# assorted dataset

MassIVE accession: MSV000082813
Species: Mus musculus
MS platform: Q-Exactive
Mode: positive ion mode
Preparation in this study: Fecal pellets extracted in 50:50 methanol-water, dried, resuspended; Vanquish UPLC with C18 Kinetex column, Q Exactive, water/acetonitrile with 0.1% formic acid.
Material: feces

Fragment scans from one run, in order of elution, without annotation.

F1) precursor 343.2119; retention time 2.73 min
70.066 (50)
72.081 (53)
81.070 (93)
86.097 (90)
93.070 (64)
95.086 (91)
99.081 (39)
105.070 (54)
107.086 (80)
109.102 (49)
116.071 (100)
119.086 (49)
121.102 (43)
123.081 (65)
123.117 (39)
125.097 (47)
133.102 (40)
135.081 (44)
151.076 (41)
167.107 (49)
245.154 (42)
289.180 (46)

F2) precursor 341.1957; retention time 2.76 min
69.070 (47)
81.070 (86)
86.097 (79)
93.070 (72)
95.049 (46)
95.086 (97)
97.065 (53)
105.070 (54)
107.086 (65)
111.081 (46)
119.086 (46)
121.102 (49)
123.081 (57)
125.097 (48)
133.102 (44)
135.081 (47)
139.076 (43)
151.076 (46)
287.165 (46)
289.180 (49)
305.175 (47)
341.194 (100)

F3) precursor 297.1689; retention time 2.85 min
81.070 (35)
84.081 (36)
87.044 (33)
95.086 (35)
105.070 (28)
107.086 (43)
109.065 (54)
116.071 (36)
121.102 (29)
122.097 (28)
131.086 (26)
133.102 (37)
145.102 (33)
195.118 (27)
217.123 (61)
233.154 (34)
251.180 (53)
253.191 (46)
261.149 (34)
263.128 (61)
279.160 (32)
297.168 (100)

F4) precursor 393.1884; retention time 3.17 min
67.055 (7)
72.081 (6)
79.054 (6)
81.070 (10)
86.097 (7)
93.070 (9)
95.049 (9)
95.086 (9)
107.086 (9)
109.065 (10)
109.102 (6)
115.039 (9)
119.086 (6)
121.102 (7)
123.081 (6)
125.060 (7)
125.097 (7)
133.102 (6)
135.081 (6)
143.071 (7)
375.178 (8)
393.189 (100)

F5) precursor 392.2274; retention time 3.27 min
67.055 (66)
81.070 (89)
83.049 (52)
93.070 (67)
95.049 (85)
95.086 (86)
97.065 (52)
107.049 (65)
107.086 (80)
109.065 (52)
109.102 (90)
113.060 (100)
119.086 (60)
121.102 (81)
123.081 (54)
125.097 (57)
133.102 (55)
151.076 (65)
163.112 (56)
173.118 (56)
227.128 (90)
239.128 (81)

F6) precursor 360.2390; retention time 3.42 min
67.055 (56)
69.070 (49)
81.070 (86)
83.086 (46)
93.070 (72)
95.086 (100)
105.070 (50)
107.086 (64)
109.102 (77)
119.086 (55)
121.102 (55)
123.081 (54)
133.102 (48)
139.076 (64)
153.091 (67)
157.086 (64)
169.086 (48)
171.102 (51)
228.048 (54)
261.185 (64)
289.180 (78)
307.191 (62)
